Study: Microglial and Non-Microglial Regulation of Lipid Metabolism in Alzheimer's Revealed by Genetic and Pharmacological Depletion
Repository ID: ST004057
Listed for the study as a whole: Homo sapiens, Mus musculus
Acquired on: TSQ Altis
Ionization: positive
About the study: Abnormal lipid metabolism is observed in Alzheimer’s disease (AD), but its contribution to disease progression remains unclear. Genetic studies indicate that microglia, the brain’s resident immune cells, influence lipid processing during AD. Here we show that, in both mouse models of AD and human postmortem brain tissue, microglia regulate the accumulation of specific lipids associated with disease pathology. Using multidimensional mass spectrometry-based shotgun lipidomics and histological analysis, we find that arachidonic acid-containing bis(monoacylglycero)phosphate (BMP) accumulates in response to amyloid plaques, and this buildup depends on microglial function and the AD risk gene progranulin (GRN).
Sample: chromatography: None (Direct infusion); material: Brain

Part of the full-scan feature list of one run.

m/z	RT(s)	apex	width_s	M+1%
951.6	311	3.8e5	35	-
909.2	311	3.7e5	6	-
717.4	311	1.2e6	38	-
730.7	311	6.9e5	13	-
973.7	311	6.2e5	273	-
836.5	311	5.4e5	287	-
943.4	311	5.2e5	17	-
843.5	311	5.0e5	256	-
623.3	311	4.9e5	304	-
745.0	311	4.9e5	11	-
906.5	311	4.6e5	255	-
971.9	311	3.9e5	7	-
866.8	311	3.9e5	8	-
949.3	311	3.8e5	17	-
899.0	311	3.8e5	14	-
924.8	311	3.6e5	254	-
894.3	311	3.5e5	258	-
778.5	312	9.3e5	261	-
895.5	312	7.4e5	10	-
972.6	312	5.9e5	43	-
897.7	312	5.5e5	26	-
903.5	312	4.6e5	267	-
975.5	312	4.5e5	5	-
918.5	312	3.9e5	18	-
869.9	312	3.5e5	24	-
779.2	313	7.5e5	10	-
911.5	313	6.3e5	22	-
871.5	313	4.8e5	258	-
801.7	313	3.9e5	6	-
970.8	313	3.5e5	258	-
854.5	314	6.9e5	284	-
935.0	314	4.2e5	29	-
887.5	314	4.1e5	15	-
950.5	314	3.8e5	270	-
969.3	314	3.7e5	266	-
923.4	314	3.7e5	22	-
885.0	314	3.6e5	10	-
924.4	314	3.6e5	36	-
873.6	315	7.2e5	15	-
982.4	315	4.7e5	9	70
750.9	315	3.6e5	4	-
980.9	315	3.5e5	14	-
879.4	315	3.8e5	263	-
954.1	315	3.7e5	16	-
715.5	316	9.5e5	32	-
902.9	316	5.6e5	6	-
880.3	316	3.9e5	262	-
958.9	316	3.8e5	34	-
925.2	316	3.7e5	9	-
944.7	317	7.9e5	285	-
852.5	317	7.4e5	23	-
726.5	317	5.2e5	267	-
665.0	317	5.0e5	18	-
926.7	317	4.2e5	35	-
916.3	317	4.0e5	10	-
864.3	317	3.8e5	6	-
937.5	317	3.8e5	24	-
993.9	317	3.7e5	16	-
639.3	318	8.1e5	16	-
927.5	318	5.1e5	271	-
907.7	318	4.4e5	31	-
952.5	318	3.8e5	22	-
889.8	318	3.8e5	30	-
953.2	318	3.5e5	14	-
759.6	319	6.0e5	16	-
837.5	319	5.6e5	64	-
657.7	319	4.9e5	8	-
921.8	319	3.6e5	22	-
689.2	319	4.5e5	6	-
956.6	319	4.4e5	278	-
658.2	319	4.2e5	19	-
863.9	319	3.7e5	19	-
691.2	320	6.2e5	10	-
744.5	320	5.4e5	272	-
870.6	320	4.6e5	298	-
871.6	320	4.5e5	41	-
944.3	320	4.3e5	8	-
748.7	320	4.1e5	9	-
857.9	320	4.0e5	6	-
828.0	320	4.0e5	9	-
905.4	320	3.9e5	280	-
907.0	320	3.7e5	20	-
784.6	321	7.0e5	9	-
666.7	321	5.2e5	11	-
876.4	321	4.2e5	77	-
940.6	321	3.8e5	46	-
763.5	322	8.2e5	356	-
830.5	322	7.2e5	274	-
653.4	322	6.5e5	280	-
970.6	322	6.5e5	6	-
851.6	323	5.7e5	62	-
826.7	323	4.9e5	10	-
623.0	323	4.3e5	5	-
878.2	323	3.8e5	6	-
861.0	323	3.5e5	5	-
875.8	323	3.5e5	7	-
627.0	323	5.3e5	5	-
667.4	324	5.8e5	92	-
780.3	325	8.9e5	7	-
829.6	325	5.9e5	27	-
899.4	325	4.5e5	5	-
655.9	325	4.3e5	15	-
998.9	325	3.8e5	10	-
969.7	325	3.5e5	21	-
845.0	326	4.8e5	13	-
664.8	326	3.7e5	6	-
893.5	326	3.5e5	273	-
987.2	326	3.5e5	24	-
679.0	327	7.1e5	7	-
939.1	327	4.3e5	8	-
831.8	327	4.1e5	26	-
988.5	327	3.8e5	19	-
995.5	327	3.6e5	10	-
781.3	327	8.5e5	6	-
802.7	327	6.9e5	6	-
757.5	327	6.3e5	288	-
859.5	327	5.8e5	35	-
898.6	327	4.1e5	10	-
746.5	328	7.1e5	43	-
938.5	328	6.1e5	6	91
941.5	328	4.4e5	14	-
861.4	328	4.3e5	38	-
907.1	328	4.0e5	6	-
865.1	328	3.6e5	6	-
779.5	329	7.2e5	23	-
928.5	329	6.5e5	8	-
857.5	330	5.6e5	285	-
728.5	330	4.7e5	346	-
984.4	330	4.2e5	37	-
909.1	330	3.8e5	14	-
928.9	330	3.6e5	25	-
621.9	331	4.7e5	18	-
920.5	331	4.6e5	27	-
733.9	331	4.6e5	5	-
639.6	331	4.3e5	11	-
887.3	331	4.2e5	17	-
853.2	331	3.6e5	10	-
777.7	331	6.1e5	6	-
962.7	331	4.9e5	26	-
894.6	331	4.2e5	37	-
732.7	331	4.1e5	15	-
843.5	332	6.4e5	42	-
699.6	332	5.9e5	12	-
825.2	332	5.1e5	26	-
982.7	332	4.4e5	13	-
667.7	332	4.3e5	25	-
872.1	332	3.7e5	8	-
804.5	333	1.3e6	11	-
676.5	333	5.8e5	33	-
604.8	333	5.7e5	4	-
875.7	333	4.8e5	6	-
911.8	333	4.7e5	26	79
863.5	333	4.3e5	327	-
855.0	333	4.1e5	13	-
820.0	333	4.1e5	6	-
862.8	333	4.0e5	11	-
689.9	333	3.5e5	10	-
711.4	334	1.5e6	339	-
858.5	334	7.8e5	34	-
830.2	334	5.6e5	9	-
609.1	334	4.5e5	7	-
890.8	334	3.6e5	5	-
731.2	335	5.1e5	10	-
726.9	335	4.4e5	5	-
715.9	335	4.0e5	13	-
959.2	335	3.8e5	10	-
936.6	335	3.7e5	283	-
652.8	335	3.6e5	5	-
990.7	335	3.5e5	51	-
645.2	335	9.6e5	7	-
915.6	335	8.0e5	16	-
934.6	335	5.1e5	21	64
960.6	335	3.7e5	19	-
837.0	335	3.5e5	7	-
773.2	336	5.5e5	12	-
986.7	336	5.4e5	3	73
959.9	336	4.1e5	6	-
921.7	337	7.9e5	3	74
747.4	337	6.4e5	19	-
655.4	337	5.6e5	59	-
897.5	337	4.5e5	27	-
862.4	337	4.0e5	36	-
882.8	337	3.5e5	6	-
902.2	338	5.5e5	6	-
852.7	338	4.8e5	24	-
888.4	338	4.0e5	26	90
980.4	338	3.7e5	41	-
890.4	339	7.7e5	6	-
687.3	339	4.7e5	13	-
624.6	339	4.5e5	13	-
844.3	339	3.7e5	5	-
753.8	339	6.0e5	10	-
966.5	339	4.7e5	42	-
989.6	339	4.4e5	57	-
879.5	339	4.2e5	44	84
826.0	339	3.9e5	11	-
939.9	339	3.8e5	22	-
675.4	340	1.6e6	26	-
731.5	340	6.2e5	42	-
821.3	340	5.4e5	10	-
910.1	340	3.9e5	16	-
988.8	340	3.9e5	16	-
956.3	340	3.6e5	18	-
884.6	341	6.8e5	31	-
744.6	341	6.7e5	38	-
832.9	341	4.7e5	7	-
883.5	341	4.7e5	315	-
864.9	341	3.8e5	19	-
983.7	341	3.5e5	11	-
838.5	342	9.8e5	13	-
896.5	342	4.9e5	43	-
635.0	342	4.9e5	8	-
926.2	342	3.9e5	14	-
637.3	343	8.1e5	31	-
638.3	343	7.6e5	17	-
960.4	343	6.9e5	3	88
773.5	343	6.9e5	49	-
842.2	343	5.4e5	6	-
846.6	343	4.8e5	59	-
862.8	343	3.7e5	18	-
937.4	343	3.5e5	20	-
655.2	343	5.4e5	6	-
933.6	343	5.0e5	74	-
662.4	344	9.6e5	9	-
806.1	344	5.4e5	6	-
906.2	344	4.0e5	25	-
964.4	344	3.8e5	42	-
703.6	345	5.2e5	7	-
983.5	345	4.5e5	10	-
938.2	345	4.0e5	15	-
898.9	345	3.7e5	25	-
892.2	345	3.5e5	31	-
749.1	346	5.6e5	16	-
778.7	346	5.2e5	12	-
687.6	346	4.7e5	9	-
728.2	346	4.7e5	32	-
895.8	346	3.7e5	14	-
876.8	346	3.5e5	40	-
951.6	347	4.0e5	8	-
959.3	347	3.7e5	9	-
686.9	347	3.6e5	9	-
659.4	347	1.1e6	30	-
658.5	347	7.7e5	12	-
955.6	347	7.6e5	14	-
945.0	347	4.3e5	4	-
935.1	347	4.2e5	28	-
689.9	347	3.9e5	12	-
893.4	347	3.6e5	14	-
963.1	347	3.5e5	10	-
719.5	348	1.4e6	8	-
772.5	348	6.8e5	302	-
619.0	348	5.7e5	11	-
733.1	348	5.4e5	4	-
913.1	348	4.4e5	8	-
908.6	348	3.8e5	59	-
997.1	348	3.6e5	21	98
900.2	349	4.0e5	17	-
752.5	350	1.2e6	13	-
826.6	350	5.5e5	36	-
859.5	350	4.5e5	32	-
938.6	350	4.1e5	5	-
925.2	350	3.6e5	26	-
778.4	351	6.5e5	80	-
829.3	351	4.9e5	30	-
939.4	351	4.3e5	47	86
846.8	351	4.3e5	16	-
648.6	351	4.2e5	8	-
908.1	351	4.1e5	6	-
914.7	352	6.3e5	31	-
687.3	352	5.6e5	14	-
649.0	352	5.5e5	6	-
638.7	352	4.2e5	19	-
887.6	352	4.1e5	26	-
880.3	352	4.0e5	25	-
985.5	352	3.7e5	42	-
988.6	352	3.6e5	29	-
732.3	352	9.5e5	4	-
824.5	352	5.8e5	61	-
996.6	352	4.9e5	33	-
913.6	352	4.6e5	296	-
843.6	352	4.6e5	28	-
628.5	352	4.5e5	6	-
657.0	352	4.3e5	18	-
874.5	352	4.1e5	35	-
983.8	352	3.9e5	26	-
970.6	352	3.8e5	51	-
906.6	352	3.8e5	8	-
933.4	353	7.0e5	5	66
822.0	353	4.9e5	6	-
726.8	353	4.6e5	13	-
610.9	353	4.5e5	35	-
953.6	353	4.3e5	53	92
991.6	353	4.1e5	32	-
861.7	353	4.1e5	59	-
919.5	353	4.0e5	45	-
731.3	354	5.7e5	7	-
942.1	354	5.4e5	2	61
654.9	354	4.7e5	6	-
922.4	354	4.0e5	28	-
863.1	354	4.0e5	14	-
850.2	354	3.7e5	5	-
958.0	354	3.6e5	38	-
889.5	355	5.6e5	8	-
888.4	355	5.4e5	18	-
901.1	355	4.6e5	7	-
636.9	355	4.2e5	12	-
729.2	355	4.0e5	15	-
916.3	355	3.7e5	6	-
868.3	355	3.7e5	10	-
910.0	356	5.8e5	10	-
880.7	356	4.4e5	17	-
714.9	356	4.0e5	27	-
673.1	356	6.3e5	26	-
729.5	356	5.2e5	51	-
873.8	356	4.2e5	10	-
910.4	356	4.2e5	66	-
836.0	356	3.7e5	13	-
847.5	357	7.7e5	25	-
957.0	357	3.7e5	11	-
844.3	357	3.6e5	9	-
905.5	357	3.6e5	16	-
653.4	358	9.4e5	6	-
882.6	358	4.2e5	94	-
929.3	359	6.8e5	5	-
884.5	359	5.2e5	54	-
976.7	359	4.1e5	40	-
938.6	359	3.7e5	47	-
604.8	360	5.2e5	5	-
975.0	360	3.9e5	11	-
657.7	360	3.7e5	17	-
626.1	360	3.6e5	4	-
649.1	360	5.9e5	9	-
677.6	360	5.8e5	8	-
833.6	360	5.5e5	54	-
878.6	360	5.0e5	304	-
978.2	360	4.6e5	3	-
971.9	360	4.6e5	8	-
915.9	360	4.1e5	4	-
941.7	360	4.1e5	40	-
963.7	360	4.0e5	56	-
896.8	360	4.0e5	6	-
920.9	360	3.9e5	44	-
831.8	360	3.6e5	7	-
960.3	360	3.5e5	20	-
780.3	362	9.1e5	11	-
745.7	362	6.5e5	8	-
628.4	362	5.4e5	68	-
855.7	362	4.3e5	10	-
673.7	362	4.2e5	10	-
964.7	362	4.2e5	30	-
954.2	362	3.7e5	8	-
888.8	363	7.3e5	4	76
677.0	363	6.9e5	7	-
665.2	363	4.4e5	6	-
883.7	363	4.3e5	28	-
859.7	363	3.9e5	20	-
953.2	363	3.8e5	12	-
750.4	364	7.6e5	26	-
779.3	364	5.7e5	13	-
886.6	364	5.0e5	67	-
895.0	364	3.5e5	23	-
950.7	364	3.5e5	9	-
619.9	364	5.4e5	8	-
864.5	364	5.1e5	84	76
900.6	365	5.7e5	39	-
636.0	365	4.7e5	9	-
917.6	365	4.4e5	34	84
981.6	365	4.1e5	34	94
830.6	366	7.6e5	34	-
748.2	366	4.9e5	5	-
878.2	366	4.7e5	8	-
882.3	366	4.3e5	15	-
895.6	366	4.2e5	22	-
635.3	367	5.7e5	34	-
974.6	367	5.6e5	20	-
892.6	367	4.9e5	54	-
913.7	367	4.2e5	14	-
875.5	367	4.1e5	316	-
944.3	367	4.1e5	9	-
907.7	367	4.0e5	42	-
860.4	367	3.9e5	31	-
894.4	367	3.9e5	29	-
877.0	367	3.8e5	30	-
903.8	367	3.7e5	17	-
619.3	368	6.7e5	55	-
609.5	368	4.6e5	13	-
911.6	368	4.1e5	18	-
967.9	368	3.6e5	24	-
954.3	368	4.1e5	11	-
879.5	368	4.1e5	23	-
995.6	368	3.6e5	40	-
951.1	368	3.5e5	6	-
732.3	369	5.2e5	11	-
657.7	369	4.7e5	9	-
982.8	369	3.5e5	22	-
836.6	370	8.2e5	16	-
659.4	370	7.8e5	30	-
660.3	370	6.7e5	11	-
852.6	371	6.3e5	22	-
901.8	371	5.5e5	10	-
